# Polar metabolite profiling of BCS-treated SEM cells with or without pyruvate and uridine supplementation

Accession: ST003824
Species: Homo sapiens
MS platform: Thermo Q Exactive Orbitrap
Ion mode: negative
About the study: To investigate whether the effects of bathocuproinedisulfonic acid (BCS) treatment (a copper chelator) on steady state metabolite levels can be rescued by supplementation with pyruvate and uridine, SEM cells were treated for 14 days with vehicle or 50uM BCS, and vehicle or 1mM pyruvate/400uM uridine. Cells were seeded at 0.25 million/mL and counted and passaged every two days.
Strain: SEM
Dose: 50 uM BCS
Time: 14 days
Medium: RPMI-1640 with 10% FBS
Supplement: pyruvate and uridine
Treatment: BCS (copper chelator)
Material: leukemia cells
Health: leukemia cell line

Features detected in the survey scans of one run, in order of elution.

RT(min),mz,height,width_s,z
3.07,368.966,6.5e4,18,-
3.07,258.921,6.0e4,12,-
3.07,222.894,5.9e4,9,-
3.09,124.994,3.2e5,41,-
3.09,354.053,2.2e5,12,-
3.09,151.005,1.2e5,45,-
3.09,348.979,1.1e5,26,-
3.09,117.056,9.7e4,36,-
3.09,163.077,9.3e4,18,-
3.09,155.071,7.7e4,24,-
3.09,280.983,6.0e4,8,-
3.09,493.879,6.0e4,12,-
3.09,221.022,5.9e4,8,-
3.11,490.881,8.9e5,39,-
3.12,415.007,2.1e5,22,-
3.12,224.986,1.6e5,44,-
3.12,131.035,1.1e5,83,-
3.12,192.012,9.7e4,24,-
3.12,522.853,9.6e4,12,-
3.12,113.061,9.3e4,21,-
3.12,366.351,9.0e4,5,-
3.12,346.981,7.5e4,16,-
3.12,111.020,6.3e4,8,-
3.12,431.031,5.7e4,12,-
3.12,230.986,5.6e4,5,-
3.14,407.002,3.5e5,26,1
3.14,135.971,1.2e5,8,-
3.14,371.017,1.0e5,18,-
3.14,163.985,8.3e4,9,-
3.14,742.542,7.6e4,8,-
3.14,167.038,7.3e4,23,-
3.14,726.865,7.1e4,6,-
3.14,223.134,5.9e4,11,-
3.14,298.003,5.7e4,21,-
3.16,499.968,5.8e4,11,-
3.17,248.973,7.1e5,80,-
3.17,378.988,5.8e5,18,-
3.17,397.947,3.7e5,21,-
3.17,256.046,2.3e5,5,1
3.17,492.876,2.3e5,28,-
3.17,521.991,2.1e5,12,-
3.17,480.891,2.1e5,14,1
3.17,491.884,1.9e5,22,-
3.17,153.992,1.9e5,8,-
3.17,178.930,1.7e5,6,-
3.17,742.955,1.5e5,20,-
3.17,225.981,9.9e4,9,-
3.17,136.004,8.3e4,6,-
3.17,173.082,8.2e4,17,-
3.17,399.943,6.3e4,15,-
3.17,222.965,5.9e4,29,-
3.17,416.011,5.5e4,17,-
3.19,243.160,6.8e4,12,-
3.19,370.973,5.8e4,20,-
3.22,178.984,4.6e5,12,-
3.22,170.001,1.3e5,15,-
3.22,367.016,1.3e5,3,-
3.22,366.351,1.1e5,3,1
3.22,93.001,6.5e4,6,-
3.22,169.123,6.1e4,6,-
3.22,228.205,6.0e4,6,-
3.24,248.080,1.3e5,5,-
3.24,89.027,7.5e4,18,-
3.24,704.884,6.8e4,11,-
3.27,95.980,1.4e5,66,-
3.27,92.025,1.1e5,5,-
3.27,150.997,1.0e5,6,-
3.27,150.999,7.9e4,13,-
3.27,159.103,7.2e4,6,-
3.29,458.858,8.6e4,18,-
3.29,87.045,5.2e5,45,-
3.29,908.840,2.0e5,18,-
3.29,178.927,1.7e5,9,-
3.29,672.910,1.4e5,18,-
3.29,148.945,1.2e5,11,-
3.29,379.991,1.1e5,16,-
3.29,93.019,1.0e5,36,-
3.29,99.045,9.2e4,15,-
3.29,694.895,9.1e4,12,-
3.29,151.998,9.1e4,48,-
3.29,155.108,8.9e4,18,-
3.29,129.031,7.1e4,6,-
3.29,325.167,6.2e4,4,-
3.29,194.007,5.9e4,6,-
3.31,290.979,3.0e5,16,-
3.31,411.017,5.8e4,9,-
3.32,170.009,7.1e5,18,-
3.32,204.981,4.7e5,12,-
3.32,186.114,3.1e5,32,-
3.32,85.029,2.8e5,28,-
3.32,382.973,2.6e5,27,-
3.32,584.909,1.4e5,12,-
3.32,145.051,1.4e5,50,-
3.32,151.005,1.3e5,10,-
3.32,200.966,1.0e5,6,-
3.32,257.030,7.6e4,16,-
3.32,226.181,6.9e4,6,-
3.34,322.981,2.3e5,15,-
3.34,321.966,2.0e5,15,-
3.34,207.995,1.6e5,21,-
3.34,287.997,1.3e5,19,-
3.34,126.990,1.1e5,7,-
3.34,750.550,1.0e5,6,-
3.34,126.987,8.2e4,6,-
3.34,146.025,7.8e4,7,-
3.37,167.994,3.9e5,15,-
3.37,320.973,3.5e5,14,-
3.37,238.072,2.0e5,10,-
3.37,163.062,1.8e5,36,-
3.37,71.014,1.5e5,25,-
3.37,121.983,1.4e5,45,-
3.37,248.080,1.3e5,4,-
3.37,307.962,9.3e4,15,-
3.37,133.087,8.9e4,6,-
3.37,154.015,8.0e4,7,-
3.37,127.004,7.6e4,6,-
3.37,236.105,6.4e4,4,-
3.37,86.025,6.3e4,6,-
3.39,398.996,7.5e4,18,-
3.39,117.019,6.9e5,13,-
3.39,178.984,4.3e5,10,-
3.39,552.934,3.6e5,12,1
3.39,106.996,1.9e5,6,-
3.39,148.946,1.4e5,12,-
3.39,96.977,9.7e4,7,-
3.39,199.097,8.5e4,6,-
3.39,276.981,6.8e4,13,-
3.41,458.842,9.1e4,22,-
3.42,135.030,4.7e5,22,-
3.42,161.009,3.3e5,18,-
3.42,149.043,1.3e5,10,-
3.42,153.039,9.3e4,6,-
3.42,277.181,7.1e4,4,-
3.44,151.963,9.5e5,38,-
3.44,367.971,4.2e5,30,-
3.44,148.988,3.1e5,6,-
3.44,153.989,2.7e5,7,-
3.44,149.993,2.5e5,9,-
3.44,383.966,1.8e5,19,-
3.44,301.995,1.2e5,3,-
3.44,105.022,1.1e5,9,-
3.44,299.044,9.1e4,21,-
3.44,466.988,7.5e4,4,-
3.44,393.990,6.9e4,4,-
3.47,876.869,6.2e5,18,-
3.47,122.007,5.7e5,42,-
3.47,260.923,5.4e5,28,-
3.47,855.891,5.3e5,15,-
3.47,209.003,4.2e5,66,-
3.47,886.859,2.9e5,13,-
3.47,76.970,2.9e5,43,-
3.47,191.020,2.6e5,16,-
3.47,414.919,1.6e5,28,-
3.47,404.930,1.4e5,16,-
3.47,153.959,1.2e5,6,-
3.47,341.957,8.5e4,6,-
3.49,152.971,1.2e6,36,-
3.49,426.704,3.1e5,14,-
3.49,297.153,1.7e5,12,-
3.49,162.993,1.6e5,13,-
3.49,140.971,1.5e5,6,-
3.49,263.955,1.0e5,6,-
3.49,262.961,8.3e4,6,-
3.51,462.901,2.9e5,31,-
3.51,458.976,9.8e4,24,-
3.52,220.019,4.0e5,13,-
3.52,150.986,3.3e5,27,-
3.52,448.920,3.1e5,21,1
3.52,877.870,2.0e5,10,-
3.52,125.997,1.9e5,12,-
3.52,179.057,1.7e5,6,-
3.52,168.013,1.6e5,10,-
3.52,185.029,1.5e5,9,-
3.52,888.856,1.2e5,15,-
3.52,400.949,1.2e5,18,-
3.53,520.963,4.3e5,10,-
3.54,179.000,4.6e5,13,-
3.54,178.986,3.1e5,6,-
3.54,190.970,3.0e5,16,-
3.54,127.968,1.3e5,13,-
3.54,250.145,1.0e5,8,-
3.56,426.860,3.5e5,6,-
3.56,335.947,1.6e5,10,-
3.56,426.967,1.3e6,22,-
3.56,854.888,1.2e6,21,-
3.56,461.907,6.6e5,34,-
3.56,127.971,5.0e5,24,-
3.56,113.960,2.6e5,19,-
3.56,109.987,2.0e5,4,-
3.56,143.966,1.8e5,12,-
3.56,288.015,1.5e5,4,-
3.58,426.877,7.7e5,20,-
3.58,274.984,7.6e5,27,-
3.58,426.891,7.1e5,18,-
3.59,178.984,4.2e5,6,-
3.59,184.952,4.0e5,15,-
3.59,856.886,3.8e5,16,-
3.59,106.736,3.7e5,24,-
3.59,379.007,3.0e5,27,-
3.59,169.008,1.6e5,15,-
